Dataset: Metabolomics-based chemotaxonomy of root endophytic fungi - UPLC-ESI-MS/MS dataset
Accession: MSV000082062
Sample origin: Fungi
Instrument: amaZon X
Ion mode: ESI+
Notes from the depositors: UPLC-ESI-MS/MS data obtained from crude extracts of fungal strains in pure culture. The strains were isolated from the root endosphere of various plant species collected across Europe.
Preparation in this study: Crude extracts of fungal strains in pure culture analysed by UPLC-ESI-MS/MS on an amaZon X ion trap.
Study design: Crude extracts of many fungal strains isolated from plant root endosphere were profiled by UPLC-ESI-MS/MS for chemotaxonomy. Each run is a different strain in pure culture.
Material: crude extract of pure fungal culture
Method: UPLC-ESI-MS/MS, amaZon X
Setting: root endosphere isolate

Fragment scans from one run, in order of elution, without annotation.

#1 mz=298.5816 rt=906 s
252.827, 100% | 280.121, 75% | 254.285, 44% | 113.085, 37% | 102.053, 34% | 230.865, 33% | 239.178, 31% | 217.209, 28% | 270.329, 27% | 263.085, 26% | 279.048, 23% | 134.116, 23% | 194.053, 21% | 251.084, 20% | 210.021, 8%

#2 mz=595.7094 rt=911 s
313.184, 100% | 255.127, 35% | 271.157, 18% | 314.194, 14% | 213.085, 5% | 256.223, 5% | 315.154, 3% | 576.245, 2% | 311.123, 2% | 272.141, 2% | 577.292, 1% | 485.272, 1% | 497.241, 1% | 483.274, 1% | 558.445, 1% | 342.335, 1%

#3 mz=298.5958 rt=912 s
268.327, 100% | 270.328, 46% | 280.108, 37% | 271.022, 37% | 213.085, 36% | 263.147, 34% | 254.085, 32% | 253.084, 31% | 181.146, 21% | 180.083, 17% | 240.271, 16% | 275.709, 15% | 279.246, 15% | 281.146, 14% | 161.022, 14% | 186.928, 9% | 128.145, 8% | 226.208, 8% | 251.990, 8% | 256.209, 7% | 199.020, 5% | 273.697, 2%

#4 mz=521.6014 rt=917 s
461.353, 100% | 239.124, 60% | 462.359, 26% | 463.348, 13% | 503.250, 9% | 501.346, 6% | 505.319, 5% | 403.366, 4% | 393.310, 4% | 419.234, 4% | 504.363, 4% | 240.165, 4% | 282.272, 4% | 298.320, 4% | 519.306, 3% | 181.217, 3% | 474.128, 3% | 477.122, 3% | 464.307, 3% | 422.225, 3% | 512.774, 3% | 503.806, 3% | 253.177, 3% | 285.251, 3% | 365.189, 3% | 263.148, 3% | 486.201, 3% | 151.115, 3% | 417.491, 2% | 303.209, 2% | 481.461, 2% | 479.300, 2% | 448.320, 2% | 407.251, 2% | 447.242, 2% | 381.116, 2%

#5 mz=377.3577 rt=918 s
293.171, 100% | 251.165, 38% | 307.177, 19% | 253.189, 18% | 297.219, 16% | 195.109, 15% | 183.171, 13% | 213.138, 11% | 269.178, 11% | 157.120, 11% | 249.062, 11% | 197.179, 11% | 237.100, 10% | 209.139, 9% | 211.181, 9% | 227.136, 8% | 250.170, 7% | 199.093, 7% | 283.243, 6% | 279.210, 5% | 346.323, 5% | 252.191, 5% | 265.134, 5% | 291.159, 4% | 264.109, 4% | 277.156, 4% | 308.960, 4% | 155.057, 4% | 294.095, 4% | 278.272, 4% | 223.077, 4% | 295.236, 4% | 311.057, 4% | 185.107, 4% | 305.225, 4% | 335.150, 4%

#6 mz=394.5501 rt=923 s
134.132, 100% | 323.214, 41% | 322.207, 36% | 268.124, 22% | 269.119, 12% | 135.103, 10% | 282.183, 8% | 309.259, 8% | 252.136, 6% | 324.212, 5% | 253.208, 4% | 251.080, 4% | 335.194, 4% | 267.081, 4% | 199.147, 3% | 211.116, 3% | 265.054, 3% | 283.228, 3% | 241.092, 3% | 226.131, 2% | 308.119, 2% | 185.160, 2% | 376.397, 2% | 302.211, 2% | 295.147, 2% | 183.175, 2% | 311.151, 2% | 291.062, 2% | 148.115, 2% | 115.035, 2% | 171.153, 2% | 281.254, 2% | 299.209, 2% | 291.208, 1% | 181.022, 1% | 170.108, 1%

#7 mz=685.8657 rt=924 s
683.309, 100% | 681.474, 91% | 515.351, 87% | 669.501, 79% | 539.425, 60% | 613.334, 58% | 435.295, 56% | 517.866, 55% | 668.241, 53% | 602.615, 52% | 501.460, 50% | 653.524, 48% | 610.397, 47% | 522.241, 42% | 666.180, 42% | 665.368, 41% | 419.272, 39% | 584.740, 35% | 683.450, 35% | 678.679, 35% | 349.241, 35% | 553.340, 33% | 334.897, 33% | 670.303, 33% | 517.272, 32% | 625.178, 32% | 664.929, 32% | 558.241, 28% | 461.711, 28% | 307.209, 28% | 569.362, 28% | 585.501, 27% | 371.209, 25% | 642.428, 25% | 680.365, 25% | 430.209, 23%

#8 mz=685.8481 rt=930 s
652.312, 100% | 393.370, 99% | 683.537, 75% | 214.210, 69% | 598.271, 59% | 543.272, 58% | 447.116, 55% | 401.246, 51% | 639.210, 50% | 411.188, 50% | 609.428, 47% | 667.436, 41% | 547.272, 41% | 629.381, 35% | 562.337, 34% | 583.834, 34% | 668.428, 31% | 382.053, 30% | 614.285, 30% | 666.553, 30% | 615.084, 30% | 429.053, 30% | 648.428, 29% | 429.332, 28% | 668.808, 24% | 558.272, 24% | 371.303, 23% | 529.398, 23% | 491.273, 22% | 273.209, 22% | 651.460, 22% | 653.366, 22% | 435.085, 20% | 601.335, 20% | 279.115, 19% | 640.273, 19%

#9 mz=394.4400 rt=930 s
268.148, 100% | 134.112, 92% | 323.235, 68% | 269.174, 51% | 267.158, 49% | 375.277, 26% | 322.245, 20% | 335.285, 20% | 309.215, 17% | 377.217, 16% | 311.235, 16% | 199.131, 14% | 173.073, 13% | 135.098, 13% | 297.213, 13% | 282.235, 11% | 251.147, 10% | 225.153, 10% | 291.226, 10% | 265.159, 9% | 270.135, 9% | 307.225, 8% | 296.202, 8% | 211.143, 7% | 336.151, 7% | 337.183, 7% | 249.218, 7% | 210.223, 7% | 283.247, 7% | 376.233, 6% | 209.053, 6% | 116.080, 6% | 324.216, 5% | 215.122, 5% | 255.122, 5% | 252.183, 5%

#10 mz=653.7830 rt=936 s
371.216, 100% | 313.192, 32% | 329.157, 19% | 372.247, 16% | 271.171, 10% | 314.153, 5% | 373.215, 3% | 330.204, 2% | 317.144, 2% | 651.356, 1% | 595.291, 1% | 377.322, 1% | 331.266, 1% | 272.105, 1%

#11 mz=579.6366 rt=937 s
519.409, 100% | 297.153, 47% | 520.398, 35% | 461.422, 12% | 521.376, 11% | 239.117, 7% | 298.138, 5% | 255.084, 4% | 477.395, 3% | 462.367, 3% | 560.407, 3% | 237.145, 2% | 479.352, 2% | 257.114, 2% | 562.387, 2% | 563.295, 2% | 287.157, 2% | 391.304, 1% | 482.272, 1% | 522.432, 1% | 215.170, 1% | 313.085, 1% | 299.225, 1% | 548.358, 1% | 464.335, 1% | 353.212, 1% | 306.115, 1% | 320.335, 1% | 405.350, 1% | 395.303, 1%

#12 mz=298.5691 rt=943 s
279.208, 100% | 270.713, 57% | 285.084, 57% | 270.214, 52% | 279.810, 45% | 144.178, 43% | 227.022, 42% | 288.179, 38% | 255.116, 37% | 109.115, 36% | 282.296, 35% | 211.147, 34% | 114.105, 25% | 209.928, 25% | 169.147, 25% | 151.116, 24% | 219.115, 24% | 238.925, 24% | 280.050, 23% | 202.147, 22% | 196.053, 22% | 257.210, 17% | 212.271, 17% | 184.179, 15% | 269.209, 15% | 237.239, 14% | 179.990, 13% | 252.989, 13% | 261.084, 12% | 153.115, 12% | 184.960, 11% | 174.928, 10%

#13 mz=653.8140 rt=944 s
371.212, 100% | 313.215, 33% | 329.175, 21% | 372.228, 19% | 271.124, 9% | 317.171, 6% | 373.200, 4% | 593.318, 3% | 330.114, 2% | 541.246, 2% | 369.243, 2% | 407.236, 2% | 616.512, 2% | 497.359, 2% | 537.409, 2% | 540.324, 2% | 427.185, 2% | 536.210, 2% | 318.128, 2% | 635.395, 1% | 308.058, 1% | 313.984, 1% | 643.241, 1% | 615.460, 1% | 588.741, 1% | 636.107, 1% | 268.991, 1% | 619.492, 1% | 314.206, 1% | 607.526, 1% | 509.272, 1% | 319.172, 1% | 485.206, 1% | 551.210, 1% | 255.236, 1% | 299.053, 1%

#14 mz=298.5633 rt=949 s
199.866, 100% | 195.036, 95% | 282.710, 93% | 255.178, 42% | 281.053, 41% | 213.116, 37% | 274.897, 36% | 240.303, 34% | 165.116, 34% | 251.991, 31% | 276.053, 25% | 243.022, 25% | 282.241, 21% | 280.022, 20% | 236.935, 17% | 170.146, 15% | 186.863, 15% | 251.225, 14% | 237.083, 12% | 124.838, 10% | 135.146, 10% | 241.146, 8% | 109.111, 6% | 253.244, 5%

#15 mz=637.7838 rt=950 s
577.404, 100% | 355.183, 54% | 578.394, 36% | 519.344, 22% | 297.160, 14% | 295.160, 13% | 579.367, 9% | 356.169, 7% | 520.401, 7% | 237.141, 6% | 313.087, 5% | 535.290, 3% | 553.215, 2% | 620.508, 2% | 521.374, 2% | 253.120, 2% | 255.023, 2% | 477.330, 2% | 600.535, 2% | 298.153, 2% | 411.197, 2% | 296.148, 1% | 621.600, 1% | 314.195, 1% | 593.275, 1% | 380.426, 1% | 597.456, 1% | 621.357, 1% | 621.149, 1% | 254.086, 1% | 375.158, 1% | 582.523, 1% | 522.366, 1%

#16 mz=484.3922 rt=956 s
174.118, 100% | 311.232, 59% | 384.304, 43% | 142.148, 26% | 466.282, 16% | 312.296, 14% | 356.192, 11% | 175.091, 8% | 357.141, 7% | 465.460, 6% | 344.382, 5% | 465.136, 5% | 424.379, 5% | 437.690, 4% | 441.274, 4% | 283.207, 3% | 359.272, 3% | 313.264, 3% | 385.255, 3% | 357.282, 3% | 158.173, 3% | 439.219, 3% | 457.443, 2% | 342.141, 2% | 328.178, 2% | 355.301, 2% | 327.072, 2% | 156.124, 2% | 143.146, 2% | 344.060, 2% | 205.027, 2% | 283.024, 2% | 280.272, 2% | 301.305, 2% | 245.084, 2% | 425.232, 2%

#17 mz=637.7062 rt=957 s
577.428, 100% | 355.180, 57% | 578.431, 32% | 519.415, 20% | 297.142, 11% | 356.160, 9% | 579.418, 8% | 295.129, 8% | 253.134, 6% | 520.436, 6% | 298.207, 5% | 313.165, 5% | 237.152, 4% | 553.175, 4% | 535.406, 3% | 619.387, 3% | 575.402, 2% | 255.068, 2% | 491.370, 2% | 599.459, 2% | 595.230, 2% | 296.121, 2% | 478.386, 2% | 600.441, 1% | 621.366, 1% | 618.502, 1% | 635.424, 1% | 369.112, 1% | 580.320, 1% | 375.102, 1% | 464.272, 1% | 243.022, 1% | 333.209, 1% | 475.007, 1% | 536.329, 1% | 318.241, 1%

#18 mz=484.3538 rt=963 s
465.305, 100% | 174.112, 86% | 283.129, 78% | 311.345, 78% | 466.359, 55% | 384.360, 53% | 202.098, 42% | 142.145, 32% | 356.143, 28% | 467.277, 24% | 312.306, 22% | 355.203, 20% | 482.414, 18% | 464.363, 17% | 441.167, 14% | 272.202, 13% | 170.134, 12% | 217.166, 12% | 385.340, 11% | 439.217, 11% | 203.129, 11% | 482.120, 10% | 175.035, 9% | 375.351, 9% | 284.074, 9% | 383.874, 9% | 342.145, 9% | 275.064, 9% | 371.108, 8% | 449.163, 8% | 438.403, 8% | 437.396, 8% | 344.241, 7% | 242.303, 7% | 343.055, 7% | 443.138, 7%

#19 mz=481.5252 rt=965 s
355.186, 100% | 283.136, 69% | 465.314, 67% | 239.115, 28% | 435.287, 23% | 356.207, 22% | 325.201, 21% | 464.277, 18% | 462.313, 14% | 463.447, 14% | 453.233, 10% | 419.268, 9% | 437.291, 9% | 399.199, 9% | 259.014, 9% | 479.451, 8% | 226.983, 7% | 436.365, 7% | 458.791, 7% | 461.275, 6% | 435.011, 6% | 241.132, 5% | 379.325, 5% | 284.138, 5% | 197.234, 5% | 313.250, 5% | 326.152, 5% | 315.163, 5% | 454.265, 4% | 422.377, 4% | 221.066, 4% | 175.159, 4% | 253.065, 4% | 327.151, 4% | 362.736, 4% | 449.420, 4%

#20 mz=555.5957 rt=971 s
519.414, 100% | 520.366, 23% | 461.359, 21% | 462.351, 6% | 539.370, 5% | 521.328, 4% | 273.087, 3% | 327.148, 2% | 323.314, 2% | 511.226, 2% | 537.263, 2% | 509.311, 2% | 371.087, 2% | 237.120, 1% | 275.131, 1% | 407.296, 1% | 518.254, 1% | 538.297, 1%

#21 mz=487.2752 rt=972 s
445.216, 100% | 305.136, 92% | 467.369, 43% | 429.249, 40% | 445.373, 34% | 441.176, 29% | 485.216, 25% | 470.266, 23% | 468.378, 22% | 264.110, 19% | 471.213, 16% | 319.145, 16% | 485.385, 14% | 315.029, 14% | 446.142, 13% | 312.321, 13% | 306.202, 12% | 415.203, 12% | 327.222, 12% | 273.022, 11% | 439.407, 11% | 425.318, 11% | 469.323, 10% | 303.129, 10% | 307.224, 10% | 288.132, 10% | 427.053, 10% | 443.138, 10% | 471.353, 10% | 295.209, 9% | 377.172, 9% | 313.374, 9% | 444.211, 9% | 159.076, 9% | 187.014, 9% | 174.129, 9%

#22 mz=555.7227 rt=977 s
519.373, 100% | 520.356, 29% | 461.360, 20% | 371.128, 7% | 521.348, 5% | 323.312, 5% | 462.353, 5% | 539.346, 4% | 237.110, 4% | 327.103, 3% | 537.427, 3% | 273.120, 3% | 510.430, 2% | 372.130, 2% | 487.276, 1% | 513.341, 1% | 313.174, 1% | 509.507, 1% | 537.167, 1% | 444.168, 1% | 491.539, 1% | 511.149, 1% | 512.134, 1% | 270.053, 1%

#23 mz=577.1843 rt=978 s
535.365, 100% | 575.385, 50% | 295.161, 43% | 536.337, 25% | 253.122, 20% | 237.103, 11% | 296.140, 5% | 455.376, 3% | 559.338, 3% | 558.486, 3% | 393.224, 2% | 325.399, 2% | 297.214, 2% | 557.383, 2% | 533.369, 2% | 518.286, 2% | 537.387, 2% | 540.492, 2% | 447.305, 2% | 517.338, 2% | 323.254, 2% | 292.285, 1% | 211.072, 1% | 307.101, 1% | 483.234, 1% | 254.143, 1% | 394.168, 1% | 562.272, 1% | 495.251, 1% | 531.361, 1% | 455.156, 1% | 408.130, 1% | 283.344, 1% | 255.150, 1% | 403.222, 1% | 238.196, 1%

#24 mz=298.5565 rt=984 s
279.872, 100% | 279.164, 88% | 268.282, 83% | 280.091, 55% | 155.147, 48% | 237.147, 40% | 125.147, 29% | 199.964, 26% | 282.303, 24% | 179.991, 22% | 129.115, 21% | 213.115, 15% | 156.990, 14% | 203.147, 12% | 245.178, 9% | 251.886, 8% | 100.080, 5% | 254.205, 3%

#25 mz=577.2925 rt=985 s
575.357, 100% | 535.357, 93% | 295.193, 44% | 536.299, 19% | 253.163, 18% | 393.214, 11% | 237.130, 6% | 537.453, 6% | 536.493, 5% | 394.183, 5% | 211.124, 4% | 558.486, 4% | 296.078, 4% | 559.190, 3% | 357.106, 3% | 238.239, 3% | 405.182, 3% | 195.105, 3% | 447.336, 3% | 254.052, 3% | 533.168, 3% | 549.288, 3% | 479.388, 3% | 455.329, 3% | 282.222, 2% | 475.376, 2% | 464.425, 2% | 493.360, 2% | 239.270, 2% | 557.837, 2% | 321.167, 2% | 406.220, 2% | 514.679, 2% | 181.134, 2% | 456.241, 2% | 527.429, 2%

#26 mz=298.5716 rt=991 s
180.053, 100% | 219.108, 98% | 167.021, 85% | 183.084, 76% | 125.147, 75% | 263.058, 60% | 213.094, 59% | 254.210, 58% | 186.990, 52% | 139.053, 43% | 247.116, 42% | 261.084, 42% | 174.963, 33% | 190.991, 32% | 194.053, 30% | 237.111, 25% | 189.053, 22% | 161.178, 20% | 142.084, 20% | 172.083, 17% | 184.990, 17% | 280.123, 14% | 147.116, 14% | 255.270, 9% | 221.049, 5% | 266.737, 4% | 253.011, 1%

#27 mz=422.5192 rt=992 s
336.260, 100% | 134.147, 62% | 337.260, 54% | 296.234, 21% | 377.267, 16% | 338.266, 15% | 148.111, 13% | 322.232, 13% | 195.095, 10% | 321.112, 8% | 351.257, 7% | 350.323, 7% | 135.137, 4% | 420.246, 4% | 239.170, 4% | 162.087, 4% | 196.034, 3% | 375.155, 3% | 238.133, 3% | 297.297, 3% | 323.228, 3% | 274.217, 3% | 378.322, 2% | 308.207, 2% | 366.131, 2% | 133.046, 2% | 260.258, 2% | 406.272, 2% | 364.210, 2% | 294.211, 2% | 352.409, 2% | 334.188, 2% | 253.117, 2% | 405.131, 2% | 266.243, 2% | 211.103, 2%

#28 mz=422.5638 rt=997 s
336.266, 100% | 134.119, 39% | 337.259, 33% | 148.103, 21% | 350.296, 11% | 338.244, 10% | 296.232, 9% | 322.185, 6% | 135.038, 5% | 323.245, 4% | 195.094, 3% | 405.373, 3% | 351.212, 2% | 162.208, 2% | 376.996, 2% | 239.217, 2% | 352.288, 2% | 321.095, 2% | 297.332, 1% | 294.227, 1% | 149.137, 1% | 210.120, 1% | 378.264, 1% | 377.342, 1% | 120.076, 1% | 322.328, 1% | 226.084, 1% | 133.150, 1% | 224.071, 1% | 351.380, 1%

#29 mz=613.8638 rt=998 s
577.417, 100% | 578.429, 35% | 519.395, 24% | 579.376, 8% | 520.408, 7% | 295.184, 4% | 331.218, 4% | 415.181, 3% | 595.331, 2% | 333.194, 2% | 371.145, 2% | 521.468, 2% | 597.311, 2% | 355.956, 1% | 327.235, 1% | 555.331, 1%

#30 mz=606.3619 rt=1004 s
495.231, 100% | 588.452, 96% | 551.321, 55% | 604.330, 55% | 437.217, 44% | 589.405, 44% | 580.287, 32% | 323.234, 28% | 180.096, 23% | 269.162, 22% | 547.316, 22% | 559.349, 20% | 562.281, 15% | 447.089, 14% | 396.147, 13% | 439.320, 12% | 545.306, 12% | 563.314, 12% | 181.106, 12% | 548.467, 12% | 270.265, 11% | 317.111, 11% | 449.218, 10% | 476.366, 10% | 561.288, 10% | 322.178, 10% | 571.399, 10% | 255.217, 10% | 496.199, 10% | 518.085, 10% | 523.273, 10% | 297.276, 9% | 363.201, 9% | 293.201, 9% | 586.291, 9% | 378.178, 9%

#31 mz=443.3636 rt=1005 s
385.308, 100% | 261.164, 93% | 424.212, 56% | 271.145, 44% | 399.137, 38% | 425.206, 38% | 315.134, 36% | 426.310, 35% | 311.260, 32% | 441.476, 30% | 423.240, 28% | 403.227, 28% | 175.061, 19% | 384.310, 18% | 400.303, 17% | 318.130, 16% | 386.221, 16% | 359.087, 16% | 303.131, 15% | 381.133, 15% | 415.206, 15% | 424.371, 15% | 356.178, 14% | 316.110, 13% | 189.078, 13% | 142.066, 13% | 329.142, 12% | 428.250, 12% | 340.242, 12% | 323.122, 12% | 398.177, 12% | 282.998, 11% | 397.201, 11% | 317.175, 11% | 288.362, 11% | 245.116, 10%

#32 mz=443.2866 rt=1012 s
261.071, 100% | 399.146, 44% | 309.309, 38% | 425.109, 36% | 243.217, 30% | 271.155, 29% | 315.100, 29% | 403.022, 27% | 355.244, 26% | 383.222, 25% | 423.400, 23% | 175.210, 23% | 371.141, 22% | 275.150, 22% | 267.098, 22% | 424.254, 22% | 414.339, 20% | 259.168, 20% | 397.224, 20% | 329.209, 19% | 425.261, 19% | 382.255, 18% | 330.150, 17% | 385.177, 17% | 396.173, 17% | 385.364, 16% | 365.334, 16% | 360.264, 15% | 217.269, 15% | 391.179, 15% | 353.325, 15% | 311.150, 14% | 286.146, 14% | 275.756, 14% | 384.115, 14% | 179.103, 14%

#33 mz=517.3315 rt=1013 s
515.357, 100% | 349.167, 65% | 499.325, 59% | 473.285, 52% | 459.277, 39% | 469.351, 38% | 457.323, 26% | 497.378, 24% | 475.320, 23% | 374.159, 19% | 470.188, 18% | 415.072, 16% | 471.208, 16% | 501.205, 16% | 462.272, 15% | 327.236, 14% | 427.302, 14% | 333.160, 13% | 498.358, 13% | 431.256, 13% | 289.179, 13% | 425.254, 12% | 245.222, 12% | 277.158, 11% | 486.801, 11% | 479.277, 10% | 404.214, 10% | 445.283, 10% | 498.150, 10% | 318.143, 10% | 472.163, 9% | 500.370, 9% | 497.136, 9% | 258.134, 9% | 417.231, 9% | 305.279, 9%

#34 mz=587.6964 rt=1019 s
530.323, 100% | 335.161, 54% | 474.297, 52% | 531.307, 40% | 475.287, 19% | 543.391, 7% | 476.301, 6% | 532.326, 6% | 570.319, 5% | 336.194, 5% | 471.406, 4% | 569.236, 3% | 558.151, 2% | 364.100, 2% | 363.272, 2% | 518.773, 2% | 541.407, 2% | 445.212, 2% | 333.340, 2% | 283.253, 2% | 387.354, 2% | 569.914, 2% | 318.272, 2% | 568.446, 2% | 448.272, 2% | 539.388, 1% | 203.178, 1% | 513.465, 1% | 529.273, 1% | 582.740, 1% | 373.410, 1% | 361.332, 1% | 246.178, 1% | 571.451, 1% | 460.866, 1% | 442.215, 1%

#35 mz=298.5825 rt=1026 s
270.179, 100% | 241.140, 53% | 181.116, 50% | 251.028, 46% | 141.116, 39% | 251.212, 28% | 236.866, 26% | 239.115, 24% | 180.176, 21% | 291.772, 19% | 185.116, 18% | 278.958, 14% | 253.959, 12% | 149.021, 12% | 185.958, 11% | 240.205, 4% | 279.949, 3%

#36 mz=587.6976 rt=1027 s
530.372, 100% | 335.121, 63% | 474.333, 34% | 531.365, 33% | 393.186, 22% | 571.359, 18% | 532.306, 16% | 475.187, 14% | 569.142, 11% | 319.263, 10% | 543.508, 10% | 570.264, 9% | 547.292, 9% | 569.356, 9% | 541.263, 9% | 529.337, 9% | 429.274, 8% | 190.022, 7% | 544.424, 7% | 415.113, 7% | 235.163, 7% | 475.399, 7% | 336.254, 6% | 373.219, 6% | 550.397, 6% | 556.354, 6% | 353.125, 6% | 371.241, 6% | 511.238, 6% | 476.295, 5% | 571.032, 5% | 285.195, 5% | 245.959, 5% | 336.074, 5% | 572.304, 5% | 414.357, 5%

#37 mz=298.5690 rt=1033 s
280.991, 100% | 251.198, 65% | 279.117, 64% | 196.178, 49% | 273.783, 46% | 254.220, 40% | 233.273, 39% | 167.115, 38% | 138.115, 33% | 255.272, 27% | 183.021, 21% | 256.271, 20% | 153.146, 17% | 232.988, 12% | 187.052, 11% | 100.114, 11% | 181.955, 6% | 124.954, 4%

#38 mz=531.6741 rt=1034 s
349.125, 100% | 473.308, 54% | 515.416, 45% | 512.357, 36% | 487.216, 34% | 513.345, 31% | 488.302, 23% | 529.404, 19% | 489.377, 19% | 487.365, 18% | 486.297, 18% | 475.209, 17% | 485.307, 17% | 365.305, 16% | 350.116, 16% | 331.210, 15% | 411.303, 14% | 359.189, 14% | 403.266, 14% | 472.181, 14% | 387.245, 14% | 471.211, 14% | 451.276, 13% | 514.313, 13% | 363.071, 12% | 484.390, 12% | 513.114, 12% | 431.348, 12% | 350.305, 12% | 313.151, 12% | 443.429, 11% | 292.213, 11% | 315.146, 11% | 435.319, 11% | 163.172, 10% | 485.047, 10%

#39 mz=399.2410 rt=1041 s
217.027, 100% | 299.153, 87% | 341.184, 66% | 240.174, 64% | 296.308, 62% | 341.408, 49% | 380.326, 44% | 397.307, 44% | 339.213, 43% | 145.117, 40% | 315.073, 37% | 381.233, 31% | 311.320, 30% | 253.121, 30% | 147.135, 29% | 342.301, 29% | 199.038, 28% | 131.142, 26% | 383.449, 23% | 352.116, 22% | 327.266, 22% | 382.303, 22% | 314.277, 22% | 369.228, 21% | 319.255, 21% | 379.197, 20% | 227.181, 19% | 340.119, 19% | 269.773, 19% | 197.150, 17% | 353.118, 17% | 281.334, 17% | 354.185, 17% | 130.139, 16% | 340.407, 16% | 218.220, 15%

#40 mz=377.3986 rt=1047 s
293.182, 100% | 251.159, 42% | 307.213, 24% | 253.164, 21% | 294.191, 16% | 252.167, 15% | 297.286, 14% | 283.199, 13% | 183.093, 10% | 227.154, 10% | 237.150, 9% | 223.131, 9% | 269.192, 9% | 213.141, 7% | 185.178, 7% | 195.144, 7% | 197.114, 7% | 209.103, 7% | 211.184, 7% | 321.225, 6% | 284.249, 6% | 225.118, 5% | 265.188, 5% | 279.185, 5% | 311.240, 5% | 308.228, 5% | 281.134, 5% | 335.243, 4% | 199.130, 4% | 241.173, 4% | 239.097, 4% | 157.121, 4% | 155.070, 4% | 298.181, 3% | 254.137, 3% | 171.103, 3%
